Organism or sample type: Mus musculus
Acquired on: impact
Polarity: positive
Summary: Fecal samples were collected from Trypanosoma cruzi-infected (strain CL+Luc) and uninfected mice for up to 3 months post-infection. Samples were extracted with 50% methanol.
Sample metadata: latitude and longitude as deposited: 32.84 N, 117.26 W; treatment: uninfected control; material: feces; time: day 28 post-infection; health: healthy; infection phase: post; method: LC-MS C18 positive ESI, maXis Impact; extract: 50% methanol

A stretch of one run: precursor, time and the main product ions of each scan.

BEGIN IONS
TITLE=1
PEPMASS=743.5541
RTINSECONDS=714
380.244 230
409.269 205
438.288 345
438.788 162
447.287 163
467.310 251
467.813 143
496.331 205
496.829 160
505.331 194
525.347 239
525.848 115
554.875 120
621.417 150
622.427 122
679.460 200
725.497 328
725.830 374
726.169 143
737.502 196
739.990 176
740.172 213
740.238 463
740.499 999
740.739 226
740.844 361
740.995 217
741.169 119
END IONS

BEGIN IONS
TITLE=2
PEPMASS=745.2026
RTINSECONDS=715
117.095 314
186.127 290
380.248 442
389.253 406
409.268 575
409.770 264
438.285 538
438.789 420
447.290 387
467.309 488
467.811 444
496.331 647
496.831 284
505.334 276
525.348 382
554.377 251
554.872 239
563.377 375
583.390 310
621.415 367
679.456 399
725.495 999
725.830 913
726.168 632
737.498 464
743.247 279
END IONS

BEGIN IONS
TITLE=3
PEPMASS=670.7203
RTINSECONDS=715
403.246 324
439.277 340
461.293 328
591.394 365
656.195 324
656.435 315
667.199 565
667.446 999
667.700 328
668.122 397
668.441 610
END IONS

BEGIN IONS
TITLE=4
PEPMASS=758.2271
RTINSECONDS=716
99.086 498
117.094 519
389.250 465
402.258 462
431.278 523
433.276 494
438.289 433
447.294 667
460.302 602
467.307 631
489.319 519
496.328 855
505.326 408
518.350 483
518.842 750
525.351 671
547.368 541
576.384 538
621.415 469
679.457 458
681.689 426
723.484 639
740.238 999
740.497 645
740.753 566
754.505 541
754.766 880
755.015 447
END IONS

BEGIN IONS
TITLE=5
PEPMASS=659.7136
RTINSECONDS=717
89.062 156
226.947 137
487.335 130
496.338 151
540.354 175
655.932 161
656.193 596
656.444 999
656.685 494
656.927 137
656.975 144
END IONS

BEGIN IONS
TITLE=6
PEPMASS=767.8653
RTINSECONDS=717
226.951 28
744.842 885
745.008 21
745.093 25
745.179 999
745.368 25
745.430 22
745.513 699
745.631 23
745.847 360
746.184 102
746.514 41
751.247 25
764.195 35
764.530 24
765.183 30
765.513 49
765.768 21
END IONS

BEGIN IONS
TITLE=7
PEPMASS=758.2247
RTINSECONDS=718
344.220 381
371.240 362
373.236 532
380.245 999
402.259 730
409.268 743
431.282 884
438.288 637
438.792 500
447.291 541
460.297 451
467.311 640
467.804 403
496.322 471
525.351 631
547.359 397
563.386 403
576.397 451
621.412 487
663.453 394
723.485 596
737.497 413
739.996 577
740.244 541
740.485 554
754.770 384
755.012 528
END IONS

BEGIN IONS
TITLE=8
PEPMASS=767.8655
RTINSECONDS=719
226.954 27
744.752 22
744.845 769
745.179 999
745.513 593
745.593 29
745.848 371
746.180 122
746.517 66
764.178 30
764.527 33
764.858 21
765.508 42
END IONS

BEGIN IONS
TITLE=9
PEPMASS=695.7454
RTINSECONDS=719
158.967 23
226.953 31
583.386 24
659.689 21
681.457 98
681.704 119
681.955 96
682.209 67
682.463 20
692.147 24
692.461 564
692.713 999
692.962 659
693.039 20
693.214 410
693.303 23
693.464 248
693.714 102
693.957 34
END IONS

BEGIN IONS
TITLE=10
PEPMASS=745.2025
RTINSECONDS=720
380.249 461
389.249 381
409.269 655
409.771 441
438.289 999
438.789 341
447.292 460
467.310 594
467.809 388
496.332 862
505.334 508
525.351 508
525.855 474
554.370 493
679.458 545
737.502 537
743.253 336
END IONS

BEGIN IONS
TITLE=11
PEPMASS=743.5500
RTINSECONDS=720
117.093 216
175.134 216
351.225 238
380.247 371
389.252 348
409.264 324
409.771 256
438.290 654
447.291 304
467.309 457
467.814 274
496.330 469
496.833 280
505.334 262
525.346 489
554.371 285
563.377 209
583.390 273
621.418 269
679.461 350
729.483 254
737.499 436
739.993 544
740.242 898
740.496 999
740.745 545
740.840 215
740.999 198
END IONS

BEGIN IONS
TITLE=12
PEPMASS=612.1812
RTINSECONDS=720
609.337 999
610.343 491
END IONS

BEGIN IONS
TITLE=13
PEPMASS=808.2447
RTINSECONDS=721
409.267 251
475.303 277
533.348 258
744.844 500
745.186 866
745.520 999
745.852 496
759.520 576
759.855 659
760.190 649
760.523 274
END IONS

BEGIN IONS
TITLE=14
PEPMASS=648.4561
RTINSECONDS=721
158.968 255
216.932 180
226.956 347
467.305 167
633.926 173
644.928 771
645.186 999
645.433 929
645.683 360
645.939 310
646.731 169
END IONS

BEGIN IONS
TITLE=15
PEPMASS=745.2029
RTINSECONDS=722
380.249 398
389.249 531
409.268 718
438.289 999
438.795 379
447.293 528
467.308 858
467.808 505
496.331 796
505.333 498
525.352 664
525.851 442
554.375 395
563.376 361
621.422 364
679.462 583
737.502 585
743.253 389
743.502 488
END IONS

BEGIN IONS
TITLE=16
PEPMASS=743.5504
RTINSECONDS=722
117.094 234
380.246 332
389.253 217
409.267 394
409.768 240
438.289 426
447.294 290
467.310 415
467.809 213
496.332 460
496.831 246
505.333 271
525.351 407
525.854 251
554.371 248
563.375 294
583.390 242
621.411 262
679.454 324
729.247 234
729.741 195
737.501 265
739.991 498
740.245 763
740.497 999
740.742 405
740.994 284
END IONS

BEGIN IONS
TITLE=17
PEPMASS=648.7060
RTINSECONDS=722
90.980 339
158.967 373
175.136 309
634.186 362
645.183 999
645.432 779
645.689 939
645.937 772
END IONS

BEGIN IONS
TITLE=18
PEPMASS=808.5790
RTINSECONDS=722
108.088 156
117.093 266
186.131 164
226.955 164
540.347 175
679.459 163
744.844 877
745.179 999
745.510 246
745.829 167
746.176 173
759.530 315
759.856 727
760.187 408
793.878 183
END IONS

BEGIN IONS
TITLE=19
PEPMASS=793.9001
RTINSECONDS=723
226.948 86
409.764 83
482.314 75
496.339 80
569.365 75
621.421 72
679.446 76
744.842 542
745.180 999
745.514 684
745.843 315
774.530 133
790.857 83
END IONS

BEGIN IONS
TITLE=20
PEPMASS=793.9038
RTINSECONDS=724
226.949 242
467.308 120
482.814 136
496.830 106
540.352 103
569.374 110
744.844 948
745.178 999
745.516 980
745.847 374
746.171 111
774.189 101
774.524 99
781.526 105
791.458 98
END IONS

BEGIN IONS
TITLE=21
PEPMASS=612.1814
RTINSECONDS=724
158.966 523
170.032 406
216.925 542
226.959 495
609.346 999
END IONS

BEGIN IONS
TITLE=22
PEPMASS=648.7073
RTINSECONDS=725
81.036 313
158.968 441
170.030 305
216.922 389
433.276 397
467.305 550
496.335 309
634.681 413
635.415 329
645.185 662
645.433 999
645.685 621
645.929 353
646.435 321
END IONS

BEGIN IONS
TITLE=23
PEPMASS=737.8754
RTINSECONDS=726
117.093 304
157.108 193
175.137 263
186.126 270
313.201 218
351.226 332
371.241 208
380.246 430
380.748 244
389.253 409
409.267 767
409.770 390
438.289 999
438.788 283
447.291 439
467.311 550
467.812 413
468.314 214
496.329 682
496.830 409
505.335 347
525.347 379
525.852 273
554.374 436
583.394 230
717.974 205
718.232 283
718.478 484
END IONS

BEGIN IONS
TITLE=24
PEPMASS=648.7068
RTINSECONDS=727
170.032 583
218.920 441
226.952 562
347.202 420
424.269 531
438.287 746
482.312 484
511.852 494
518.849 525
547.354 457
583.388 473
645.179 567
645.433 999
645.689 778
END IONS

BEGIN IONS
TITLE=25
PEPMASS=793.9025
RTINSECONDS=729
117.093 124
157.121 136
216.925 107
226.953 228
380.243 105
395.252 136
409.277 116
424.270 122
438.292 147
453.299 149
482.320 98
496.329 116
511.339 115
540.863 126
569.382 148
583.395 114
598.395 124
744.847 803
745.181 999
745.512 874
745.846 445
746.187 137
END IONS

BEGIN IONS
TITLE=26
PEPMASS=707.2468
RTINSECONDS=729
170.033 228
216.919 235
226.953 279
243.942 223
424.267 238
438.293 223
439.785 255
467.313 235
563.368 219
670.455 627
670.706 416
670.953 999
671.201 271
692.464 312
692.720 293
692.962 396
693.214 235
695.475 293
695.723 524
695.971 298
696.220 329
703.728 476
703.974 627
704.222 380
704.472 255
704.974 231
705.480 264
END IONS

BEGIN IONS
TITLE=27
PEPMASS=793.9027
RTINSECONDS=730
175.137 125
216.924 161
226.952 200
362.925 146
380.246 104
395.252 106
438.288 118
447.293 145
453.294 124
453.795 102
482.323 114
511.337 129
540.354 100
744.849 967
745.182 999
745.518 818
745.848 492
746.189 183
767.508 112
777.019 152
779.208 101
791.516 104
END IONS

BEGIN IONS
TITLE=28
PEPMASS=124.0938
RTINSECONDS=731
77.044 27
79.060 72
80.063 26
83.065 339
84.069 23
95.053 30
105.047 49
106.068 152
107.073 130
109.083 29
120.083 62
121.092 182
122.099 519
124.090 999
END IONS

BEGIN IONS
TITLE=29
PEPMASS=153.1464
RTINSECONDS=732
83.064 355
96.085 664
98.086 254
109.079 378
110.085 216
111.094 601
113.110 201
124.092 592
125.110 999
136.102 405
151.126 224
END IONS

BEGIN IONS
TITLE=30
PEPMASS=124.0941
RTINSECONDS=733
79.059 158
83.065 999
105.049 113
106.069 116
107.067 317
108.073 82
120.085 127
121.091 214
122.100 571
END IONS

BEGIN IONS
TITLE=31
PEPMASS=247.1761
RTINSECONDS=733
83.065 55
107.064 45
124.090 999
148.090 197
165.118 107
END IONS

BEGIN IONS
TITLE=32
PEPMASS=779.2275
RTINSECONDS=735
175.140 830
226.951 830
745.500 889
752.464 999
END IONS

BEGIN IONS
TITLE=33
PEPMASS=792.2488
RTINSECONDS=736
117.094 852
157.106 712
175.135 999
226.952 655
380.249 655
424.269 852
467.309 647
621.417 655
737.519 672
745.854 696
END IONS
